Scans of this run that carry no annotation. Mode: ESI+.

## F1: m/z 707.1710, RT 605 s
73.0483 2
123.0409 1
123.0812 1
181.0860 1
184.0748 3
184.8880 2
223.0626 2
225.0625 2
281.0489 1
283.0514 1
284.8178 2
285.0110 2
303.0201 1
313.2693 1
355.0671 3
356.0724 4
357.0714 5
358.0759 1
359.0273 1
371.0965 1
431.0859 3
704.4936 2
705.4751 3
705.5055 4
707.1702 100

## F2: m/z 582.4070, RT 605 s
123.0409 8
179.0696 6
223.0919 4
249.1048 4
283.2610 11
284.8174 4
307.1523 5
443.3127 7
579.4199 17
579.6622 18
580.3517 4
580.4293 14
580.5692 5
580.6682 8
582.4045 100

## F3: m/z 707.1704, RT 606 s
140.0699 2
184.0758 1
184.8879 2
193.0793 2
223.0632 4
235.1301 2
251.1248 2
285.0029 3
299.0611 2
300.0620 2
301.0579 2
313.2727 4
343.0131 2
355.0729 5
357.0659 5
373.1007 2
431.0943 3
703.5110 3
704.4381 2
704.5000 3
705.3420 2
705.4980 7
707.1694 100

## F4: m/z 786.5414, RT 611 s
115.1144 3
173.1496 3
184.0712 22
223.0943 3
265.0458 4
284.8126 4
605.5497 25
606.5562 10
782.8010 3
782.8793 56
783.2112 100
783.5460 65
783.8863 31
784.2139 18
784.5452 8
786.5413 34

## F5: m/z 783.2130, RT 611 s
117.0911 7
146.9863 2
173.1525 5
175.1310 4
184.0748 10
233.1746 3
265.0484 2
284.8157 3
487.3291 3
524.5115 4
779.5245 6
779.7673 2
780.5229 3
780.6043 3
781.5443 6
783.2123 100

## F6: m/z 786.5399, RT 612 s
99.0804 7
117.0915 4
173.1530 4
175.1343 5
184.0731 25
197.0747 3
265.0436 6
331.2105 3
342.7789 3
457.2450 3
485.3594 3
524.4974 3
605.5509 25
606.5511 7
782.8768 59
783.2122 100
783.5486 70
783.8804 54
784.2182 21
784.5566 8
786.5370 46

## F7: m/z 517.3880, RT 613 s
123.0426 6
137.0574 6
181.0826 11
225.1121 5
233.1146 100
234.1177 20
235.1281 34
236.1349 6
515.3651 13
515.4446 24

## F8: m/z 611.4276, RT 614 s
123.0427 6
151.0740 4
184.8905 6
237.1059 4
255.2298 5
283.2640 22
311.2908 6
608.6086 4
609.3141 4
611.4237 100

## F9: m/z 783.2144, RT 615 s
117.0918 15
175.1346 6
184.0730 12
185.1342 5
265.0429 4
312.2919 3
517.3911 3
779.5223 6
780.5558 3
781.5052 3
781.5593 3
783.2119 100

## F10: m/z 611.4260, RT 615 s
107.9662 3
184.8888 3
237.1039 3
282.2798 3
283.2632 15
285.8112 3
608.1732 3
608.4714 3
609.4780 5
611.4236 100

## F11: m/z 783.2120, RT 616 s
115.0737 3
117.0914 8
123.0408 3
173.1550 3
174.1580 3
175.1354 4
184.0716 6
233.0752 2
233.1747 5
265.0438 4
342.7680 3
487.3149 2
641.4761 3
779.6935 3
780.5074 2
780.5972 2
781.5159 2
781.5759 3
783.2162 100

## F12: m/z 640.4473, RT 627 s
193.0827 4
207.1374 3
209.0754 3
267.1203 6
283.2618 19
284.2641 4
311.2939 8
377.2312 3
411.3676 6
637.4449 4
638.4689 7
638.6159 8
640.4429 100

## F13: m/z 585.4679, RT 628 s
80.9501 4
107.0475 4
184.8875 5
209.0806 4
255.1216 6
282.2781 4
283.2698 4
284.8088 4
301.1828 4
303.1514 4
308.2957 4
317.1743 11
397.3449 9
398.3542 5
411.3629 93
412.3670 26
413.3701 5
531.2543 3
558.0227 5
583.4511 6
585.4692 100

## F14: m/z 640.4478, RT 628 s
138.9014 3
237.1095 5
277.1430 3
283.2627 12
284.2670 3
311.2957 9
312.3036 3
381.1883 3
637.4227 3
638.6007 4
640.4464 100

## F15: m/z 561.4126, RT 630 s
107.9661 4
123.0444 8
217.1026 4
265.1448 4
275.1231 8
282.2807 23
284.8133 4
295.1527 5
309.2137 5
310.3139 9
327.3461 4
559.3820 13
559.4261 18
559.5209 13
561.4133 100

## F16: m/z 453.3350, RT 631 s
90.9768 3
95.0870 5
97.0997 3
123.0428 9
138.1279 7
166.1222 7
181.0839 3
184.8858 5
187.0361 100
188.0394 10
191.1065 4
197.0748 3
205.0470 4
209.0750 4
268.3052 5
270.3187 11
451.1898 3
451.2458 3
453.3369 13

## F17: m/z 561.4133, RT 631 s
123.0774 5
181.0801 5
281.2999 6
282.2786 21
310.3101 17
327.3360 7
443.3060 5
558.4875 8
559.3908 18
559.4676 10
559.5177 22
561.4106 100

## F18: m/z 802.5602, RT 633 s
115.1090 1
173.1533 2
175.1348 1
214.1583 1
272.1978 1
291.1637 1
295.1503 1
311.1501 1
311.2263 1
466.8294 1
467.3204 1
782.8811 2
783.5503 2
783.8823 1
799.5528 2
802.5590 100

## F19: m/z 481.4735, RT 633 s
109.1029 5
123.0426 9
166.1317 5
179.0691 6
183.0600 5
198.1868 5
225.0774 6
225.2341 7
226.2143 61
227.2181 17
243.2468 5
282.2805 100
283.2844 21
299.3052 13
310.3126 9
357.2733 9
478.3299 6
479.2608 5

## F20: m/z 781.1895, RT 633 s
117.0907 3
123.0402 2
149.0464 2
175.1351 2
193.0822 2
223.0633 3
281.0504 2
282.0540 3
285.0070 3
286.0160 2
299.0652 4
300.0607 2
301.0584 4
355.0713 7
356.0698 6
357.0680 7
359.0325 2
360.0334 2
361.0225 4
362.0292 2
371.1012 3
373.0983 4
431.0843 3
777.6573 2
778.6672 4
779.5395 3
779.5845 2
781.1873 100

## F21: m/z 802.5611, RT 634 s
115.1130 2
133.0878 1
173.1530 3
181.0830 1
184.8894 1
214.1547 1
237.1070 1
471.2187 1
783.5396 2
799.3911 1
799.4718 1
799.5370 2
799.6169 1
800.5506 1
802.5596 100

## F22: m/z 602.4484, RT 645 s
137.0601 6
165.0531 5
181.0826 6
193.0851 4
209.0779 11
233.1147 5
267.1219 5
317.1727 100
318.1739 14
319.1876 38
320.1947 7
347.2177 6
412.3687 8
599.3476 6
599.4332 10
599.4830 11
600.4503 6
602.4417 13

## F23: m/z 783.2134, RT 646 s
81.0333 1
115.1121 3
117.0898 5
173.1528 4
175.1342 3
184.0712 1
231.1924 1
233.1759 2
251.1258 1
255.1209 1
309.1634 2
342.7661 2
349.1816 1
429.2789 1
779.5895 2
780.5284 2
781.1891 3
781.6558 1
783.2114 100

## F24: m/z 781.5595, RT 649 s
107.9665 57
115.1100 81
117.0906 100
173.1539 48
176.1365 59
237.1179 47
429.2841 48
777.6549 60
778.6707 60
779.5012 85
779.7724 34

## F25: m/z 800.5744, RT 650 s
81.0333 49
117.0899 87
123.0411 100
159.1353 38
173.1548 77
181.0831 58
195.0023 69
214.1514 40
235.1279 44
371.2451 42
429.2908 44
782.8802 59
783.2158 71
783.5530 74
797.5153 43
798.6135 40
800.5712 52

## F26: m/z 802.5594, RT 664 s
115.1096 1
117.0936 1
173.1523 2
175.1329 1
197.0830 1
231.1971 1
237.1084 2
271.1180 1
347.2772 1
371.2381 1
757.6727 1
782.8822 1
783.2077 2
783.5503 2
800.4349 1
800.5734 1
802.5599 100

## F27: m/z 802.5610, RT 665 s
81.0331 1
173.1529 2
185.1354 1
223.0939 1
279.1559 1
283.1247 1
311.1465 1
385.1826 1
763.6347 1
782.8812 1
783.2171 2
797.3308 1
799.5474 1
802.5612 100

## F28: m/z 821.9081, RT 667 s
173.1534 8
177.0879 5
267.1241 6
313.1960 5
802.2166 17
802.5612 15
819.5668 4
820.2428 5
821.9092 100

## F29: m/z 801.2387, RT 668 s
117.0886 38
173.1530 54
214.1541 33
495.3414 35
768.5258 37
782.8694 34
783.2129 100
783.5609 46
783.8783 37
797.4994 42
797.8495 46
799.4427 37
799.5924 35

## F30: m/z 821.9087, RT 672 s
190.9033 3
253.1010 3
802.2274 11
802.5527 14
802.8990 3
803.2439 4
819.5805 4
821.9054 100

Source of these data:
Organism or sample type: Homo sapiens
Acquired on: maXis
Preparation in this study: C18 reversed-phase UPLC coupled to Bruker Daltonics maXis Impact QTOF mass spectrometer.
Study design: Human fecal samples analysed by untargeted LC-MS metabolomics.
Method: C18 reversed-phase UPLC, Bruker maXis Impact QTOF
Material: feces
Title: ONR - Human- QTOF
Repository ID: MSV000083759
